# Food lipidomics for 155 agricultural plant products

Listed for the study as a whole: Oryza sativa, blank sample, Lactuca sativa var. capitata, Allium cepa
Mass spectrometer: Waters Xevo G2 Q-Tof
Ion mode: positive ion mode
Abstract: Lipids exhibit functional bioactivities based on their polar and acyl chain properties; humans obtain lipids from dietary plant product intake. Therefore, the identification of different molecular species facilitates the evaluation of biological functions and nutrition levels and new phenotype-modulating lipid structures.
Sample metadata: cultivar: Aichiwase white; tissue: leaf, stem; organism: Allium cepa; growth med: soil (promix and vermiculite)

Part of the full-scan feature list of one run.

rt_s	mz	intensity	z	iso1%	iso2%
456	203.181	1.2e3	-	-	-
456	391.291	1.2e3	-	-	-
456	844.596	9.9e2	-	-	-
456	992.847	7.8e2	-	-	-
456	764.623	7.0e2	1	71	-
456	1011.850	5.1e2	-	-	-
456	409.376	4.9e2	-	-	-
456	446.389	4.3e2	-	-	-
456	715.508	4.0e2	-	-	-
456	643.429	3.7e2	-	-	-
456	760.577	3.3e2	-	-	-
456	598.438	3.0e2	-	-	-
456	850.701	2.9e2	-	-	-
456	793.700	2.9e2	-	-	-
456	834.751	2.7e2	-	-	-
457	872.641	9.5e2	-	-	-
457	766.657	7.8e2	-	-	-
457	726.697	4.5e2	-	-	-
457	579.427	4.4e2	-	-	-
457	755.699	4.0e2	-	-	-
457	167.034	3.9e2	-	-	-
457	1083.722	2.9e2	-	-	-
458	873.683	1.6e3	-	-	-
458	792.715	1.5e3	1	36	-
458	716.516	3.6e2	-	-	-
460	894.575	1.2e3	-	-	-
460	957.607	6.0e2	-	-	-
460	111.095	2.8e2	-	-	-
462	1466.957	1.2e3	-	-	-
462	1011.831	7.3e2	-	-	-
462	635.645	5.8e2	-	-	-
462	895.539	5.5e2	-	-	-
462	916.782	4.8e2	-	-	-
463	908.780	3.3e2	-	-	-
464	900.732	9.3e2	-	-	-
464	930.812	7.8e2	-	-	-
465	969.602	1.3e3	-	-	-
465	652.659	9.6e2	-	-	-
465	950.756	4.1e2	-	-	-
465	859.734	3.3e2	-	-	-
466	565.497	8.3e2	-	-	-
466	997.871	7.8e2	-	-	-
466	884.760	6.6e2	-	-	-
466	783.673	4.7e2	-	-	-
468	714.505	8.1e2	-	-	-
468	599.492	6.3e2	-	-	-
468	890.771	6.0e2	-	-	-
468	190.963	5.5e2	-	-	-
468	716.528	4.5e2	-	-	-
469	151.078	1.2e3	-	-	-
469	788.584	7.0e2	-	-	-
469	203.182	4.5e2	-	-	-
469	693.686	3.7e2	-	-	-
471	177.168	4.8e2	-	-	-
473	690.506	8.7e2	-	-	-
473	1467.998	5.8e2	-	-	-
473	873.564	5.0e2	-	-	-
473	1465.982	5.0e2	-	-	-
473	118.088	3.2e2	-	-	-
473	839.770	3.1e2	-	-	-
475	1036.865	8.4e2	-	-	-
475	875.812	6.8e2	-	-	-
475	964.810	6.0e2	-	-	-
475	942.791	4.1e2	-	-	-
475	1464.989	3.4e2	-	-	-
476	940.795	1.1e3	-	-	-
476	663.668	8.6e2	1	54	-
476	952.799	7.4e2	-	-	-
476	898.676	5.0e2	-	-	-
476	681.687	5.0e2	-	-	-
476	916.812	3.3e2	-	-	-
476	988.845	2.9e2	-	-	-
477	1012.850	1.2e3	1	65	-
477	873.641	7.8e2	-	-	-
477	188.960	6.7e2	-	-	-
477	896.545	5.6e2	-	-	-
477	1467.040	4.2e2	-	-	-
477	820.722	3.8e2	-	-	-
477	946.819	3.5e2	-	-	-
478	966.820	1.5e3	1	74	-
478	967.870	6.0e2	-	-	-
478	925.806	5.3e2	-	-	-
478	946.838	5.2e2	-	-	-
478	691.698	3.4e2	-	-	-
478	985.653	3.1e2	-	-	-
478	756.560	2.8e2	1	69	-
479	917.691	1.3e3	1	55	-
479	1022.873	1.1e3	-	-	-
479	794.733	1.1e3	-	-	-
479	707.699	6.9e2	-	-	-
479	535.435	4.2e2	-	-	-
480	910.779	1.0e3	-	-	-
480	712.461	6.0e2	-	-	-
480	688.489	5.6e2	-	-	-
480	715.489	3.1e2	-	-	-
481	667.685	9.5e2	-	-	-
481	190.954	7.5e2	-	-	-
481	782.561	6.6e2	-	-	-
481	861.763	5.3e2	-	-	-
481	949.779	4.0e2	1	88	-
481	969.818	3.4e2	-	-	-
481	665.609	3.4e2	-	-	-
481	668.672	3.3e2	-	-	-
481	783.721	6.2e2	-	-	-
482	924.793	1.1e3	-	-	-
482	680.693	1.0e3	-	-	-
482	873.581	6.7e2	-	-	-
482	758.583	4.2e2	-	-	-
482	783.734	8.0e2	-	-	-
482	944.857	7.0e2	-	-	-
482	860.758	6.9e2	-	-	-
482	780.551	5.0e2	-	-	-
482	171.148	3.3e2	-	-	-
482	1010.834	3.3e2	-	-	-
483	1128.312	4.6e2	1	80	-
483	759.589	3.8e2	-	-	-
483	691.514	3.3e2	-	-	-
483	451.486	3.3e2	-	-	-
483	659.607	9.5e2	-	-	-
483	707.673	3.9e2	-	-	-
483	642.588	2.8e2	-	-	-
484	782.720	1.5e3	-	-	-
484	899.763	1.2e3	-	-	-
484	149.933	7.7e2	-	-	-
484	651.654	5.9e2	-	-	-
484	708.692	3.4e2	-	-	-
485	821.748	1.6e3	-	-	-
485	708.653	4.9e2	-	-	-
485	684.656	4.2e2	-	-	-
485	925.793	8.8e2	-	-	-
485	784.565	5.1e2	-	-	-
485	207.158	4.5e2	-	-	-
485	767.638	3.0e2	-	-	-
485	862.773	2.7e2	-	-	-
485	873.566	6.3e2	-	-	-
485	650.642	5.6e2	-	-	-
485	707.695	3.9e2	-	-	-
485	171.151	3.6e2	-	-	-
485	636.577	3.4e2	-	-	-
485	479.534	3.4e2	-	-	-
485	694.691	2.9e2	-	-	-
485	771.514	6.8e2	-	-	-
485	925.811	6.0e2	-	-	-
485	783.578	5.1e2	-	-	-
485	939.841	4.7e2	-	-	-
485	118.090	3.5e2	-	-	-
485	940.857	3.5e2	-	-	-
485	925.762	3.0e2	-	-	-
485	279.164	2.9e2	-	-	-
485	1130.301	2.8e2	-	-	-
486	809.746	1.1e3	-	-	-
486	690.506	1.0e3	-	-	-
486	188.960	8.7e2	-	-	-
486	630.615	8.1e2	-	-	-
486	873.586	5.9e2	-	-	-
486	896.545	5.4e2	-	-	-
486	783.557	3.7e2	-	-	-
486	759.571	3.5e2	-	-	-
486	663.570	1.2e3	1	39	-
486	147.933	9.3e2	-	-	-
486	1064.921	5.6e2	-	-	-
486	773.507	5.2e2	-	-	-
486	754.725	4.4e2	-	-	-
486	734.758	4.2e2	-	-	-
486	994.836	3.9e2	-	-	-
486	338.337	3.7e2	-	-	-
486	409.383	1.0e3	-	-	-
486	190.959	5.9e2	-	-	-
486	903.832	5.6e2	-	-	-
486	663.560	5.3e2	-	-	-
486	381.313	4.9e2	-	-	-
486	273.261	4.3e2	-	-	-
486	734.730	4.2e2	1	71	-
487	391.285	1.3e3	-	-	-
487	766.643	6.0e2	-	-	-
487	773.524	3.9e2	-	-	-
487	575.519	2.7e2	-	-	-
487	665.628	3.9e2	-	-	-
488	894.541	6.2e2	-	-	-
488	893.505	4.5e2	-	-	-
488	784.579	3.8e2	-	-	-
488	995.872	3.6e2	-	-	-
488	721.710	2.9e2	-	-	-
489	1008.851	1.0e3	1	48	-
489	708.670	9.8e2	-	-	-
489	963.848	5.9e2	-	-	-
489	1090.846	3.2e2	-	-	-
489	958.848	2.8e2	-	-	-
490	851.709	1.3e3	1	65	-
490	851.760	1.1e3	-	-	-
490	902.819	7.0e2	-	-	-
490	864.819	5.4e2	-	-	-
490	1542.176	4.4e2	-	-	-
490	868.695	4.0e2	-	-	-
491	886.775	1.6e3	-	-	-
491	851.793	1.1e3	1	35	-
491	1007.848	7.6e2	-	-	-
491	931.788	7.1e2	1	91	-
491	928.794	7.0e2	-	-	-
491	943.806	6.3e2	-	-	-
491	962.819	5.6e2	-	-	-
491	901.816	5.4e2	-	-	-
491	960.823	5.1e2	-	-	-
491	1003.899	4.3e2	-	-	-
491	851.685	3.5e2	-	-	-
491	855.731	2.9e2	-	-	-
492	1003.865	8.6e2	-	-	-
492	989.861	8.5e2	-	-	-
492	917.794	6.7e2	-	-	-
492	962.838	4.7e2	-	-	-
492	575.501	4.4e2	-	-	-
492	810.737	3.7e2	-	-	-
493	942.816	1.6e3	-	-	-
493	383.329	1.1e3	-	-	-
493	1002.868	8.1e2	-	-	-
493	714.489	5.2e2	-	-	-
493	946.808	5.1e2	1	76	44
493	583.512	4.2e2	-	-	-
494	611.527	8.9e2	-	-	-
494	758.566	7.5e2	-	-	-
494	255.211	3.3e2	-	-	-
494	583.490	2.8e2	-	-	-
495	365.321	7.4e2	-	-	-
495	969.831	4.5e2	-	-	-
495	944.807	4.2e2	-	-	-
495	171.151	3.0e2	-	-	-
495	955.786	3.0e2	-	-	-
496	912.792	8.5e2	-	-	-
496	1028.895	5.9e2	1	54	-
496	736.727	4.6e2	-	-	-
496	593.531	4.0e2	-	-	-
496	565.492	2.9e2	-	-	-
496	171.147	2.9e2	-	-	-
497	611.546	9.6e2	-	-	-
497	1014.859	7.8e2	1	34	-
497	920.718	6.4e2	-	-	-
497	954.795	5.2e2	-	-	-
497	784.560	3.2e2	-	-	-
497	919.752	2.9e2	-	-	-
498	391.278	1.2e3	-	-	-
498	873.607	5.5e2	-	-	-
498	823.677	4.7e2	-	-	-
498	782.589	4.5e2	-	-	-
498	756.550	3.9e2	-	-	-
498	672.615	3.7e2	-	-	-
499	722.682	1.6e3	1	35	13
499	942.867	8.3e2	-	-	-
499	943.855	8.2e2	-	-	-
499	629.554	5.3e2	-	-	-
499	736.780	3.4e2	-	-	-
499	904.838	2.7e2	-	-	-
499	902.830	1.2e3	-	-	-
499	861.770	9.5e2	-	-	-
499	611.554	8.3e2	-	-	-
499	736.742	6.3e2	-	-	-
499	1034.868	3.7e2	-	-	-
499	954.837	3.2e2	-	-	-
500	923.794	1.1e3	-	-	-
500	149.929	6.2e2	-	-	-
500	747.616	3.2e2	-	-	-
500	167.033	3.0e2	-	-	-
500	680.622	2.7e2	-	-	-
500	663.665	1.1e3	1	46	-
500	391.290	9.1e2	-	-	-
500	902.790	7.2e2	-	-	-
500	903.818	6.5e2	-	-	-
500	698.629	4.6e2	-	-	-
501	966.830	1.6e3	-	-	-
501	680.677	1.0e3	-	-	-
501	147.934	7.3e2	-	-	-
501	824.761	7.3e2	-	-	-
501	993.827	4.8e2	-	-	-
501	538.441	3.5e2	-	-	-
501	392.287	3.3e2	-	-	-
501	894.562	2.8e2	-	-	-
502	811.759	6.0e2	-	-	-
502	170.126	5.1e2	-	-	-
502	338.343	4.3e2	-	-	-
502	694.699	1.5e3	1	47	-
502	894.524	5.6e2	-	-	-
502	940.843	5.3e2	1	54	-
502	709.725	3.8e2	-	-	-
502	612.560	2.8e2	-	-	-
502	767.654	2.8e2	-	-	-
503	872.783	7.5e2	-	-	-
503	735.732	5.6e2	-	-	-
503	1035.893	4.7e2	-	-	-
503	783.567	6.7e2	-	-	-
503	749.735	5.1e2	-	-	-
503	1085.725	4.2e2	-	-	-
504	927.801	6.9e2	-	-	-
504	936.824	6.8e2	-	-	-
504	691.695	5.2e2	-	-	-
504	976.824	4.9e2	1	86	69
504	762.708	4.9e2	-	-	-
504	836.763	3.6e2	-	-	-
504	691.515	3.4e2	-	-	-
504	864.782	3.3e2	-	-	-
504	914.840	3.2e2	-	-	-
504	903.764	3.1e2	-	-	-
504	149.026	9.1e2	-	-	-
504	1036.870	7.9e2	1	69	-
504	1204.333	6.7e2	-	-	-
504	912.805	5.1e2	1	75	39
504	1202.338	4.7e2	-	-	-
504	888.822	4.6e2	-	-	-
504	750.617	4.5e2	-	-	-
504	679.687	3.5e2	-	-	-
504	1203.356	1.0e3	-	-	-
504	749.628	9.1e2	-	-	-
504	782.573	6.3e2	-	-	-
504	888.777	5.7e2	-	-	-
504	972.867	4.7e2	-	-	-
504	118.086	3.0e2	-	-	-
505	677.690	1.2e3	-	-	-
505	1206.331	5.9e2	-	-	-
505	928.840	4.8e2	-	-	-
505	780.543	3.9e2	-	-	-
505	207.160	2.9e2	-	-	-
505	750.758	2.8e2	-	-	-
506	709.708	5.9e2	-	-	-
506	1207.018	3.9e2	-	-	-
506	895.559	2.9e2	-	-	-
506	852.779	6.8e2	-	-	-
506	862.775	6.3e2	-	-	-
506	691.704	5.9e2	-	-	-
507	871.581	1.6e3	-	-	-
507	949.769	3.7e2	-	-	-
507	149.021	9.2e2	-	-	-
507	690.499	5.8e2	-	-	-
507	919.816	4.6e2	-	-	-
507	892.536	3.0e2	-	-	-
508	869.691	9.6e2	1	80	-
508	978.856	6.2e2	1	88	-
508	877.806	5.7e2	-	-	-
508	575.497	3.8e2	-	-	-
508	922.789	3.3e2	-	-	-
508	948.785	7.2e2	-	-	-
508	965.878	6.8e2	-	-	-
508	894.553	6.6e2	-	-	-
508	392.290	3.6e2	-	-	-
508	118.088	3.5e2	-	-	-
508	1145.360	3.2e2	-	-	-
508	241.201	2.9e2	-	-	-
509	926.828	8.5e2	-	-	-
509	923.834	6.2e2	-	-	-
509	949.811	4.3e2	-	-	-
509	716.519	3.1e2	-	-	-
509	864.767	3.0e2	-	-	-
510	965.847	1.2e3	-	-	-
510	836.787	9.8e2	-	-	-
510	188.955	7.0e2	-	-	-
510	926.812	6.8e2	-	-	-
510	190.956	5.4e2	-	-	-
510	991.888	3.6e2	-	-	-
511	545.507	1.6e3	-	-	-
511	880.754	1.2e3	1	29	-
511	895.720	8.2e2	-	-	-
511	990.861	6.5e2	-	-	-
511	690.520	5.3e2	-	-	-
512	888.799	6.3e2	-	-	-
512	878.818	5.1e2	-	-	-
512	962.830	3.2e2	-	-	-
512	931.837	2.8e2	-	-	-
512	170.129	1.5e3	-	-	-
512	686.651	8.6e2	1	59	-
512	1051.939	3.7e2	-	-	-
513	546.514	7.8e2	-	-	-
513	763.725	5.0e2	-	-	-
514	834.718	9.5e2	1	44	-
514	942.864	8.3e2	-	-	-
514	918.846	3.8e2	-	-	-
514	688.498	3.3e2	-	-	-
514	1016.888	3.2e2	-	-	-
515	959.831	1.1e3	1	78	-
515	782.570	5.5e2	-	-	-
515	970.887	5.2e2	-	-	-
515	914.826	2.8e2	-	-	-
516	664.604	1.6e3	-	-	-
516	369.350	1.2e3	1	37	-
516	906.752	5.5e2	-	-	-
516	190.959	5.5e2	-	-	-
516	997.880	5.0e2	-	-	-
516	665.598	1.0e3	-	-	-
516	837.783	9.8e2	1	41	-
516	1036.901	9.7e2	1	44	-
516	943.854	6.6e2	1	72	-
516	658.655	6.2e2	-	-	-
517	863.788	1.5e3	-	-	-
517	905.760	8.6e2	-	-	-
517	149.930	6.3e2	-	-	-
517	904.801	3.9e2	-	-	-
517	894.550	3.8e2	-	-	-
517	1031.891	3.5e2	-	-	-
517	199.171	3.2e2	-	-	-
517	905.740	8.4e2	-	-	-
517	921.724	4.6e2	1	61	-
517	943.807	4.0e2	-	-	-
517	710.666	3.5e2	-	-	-
518	537.455	5.8e2	-	-	-
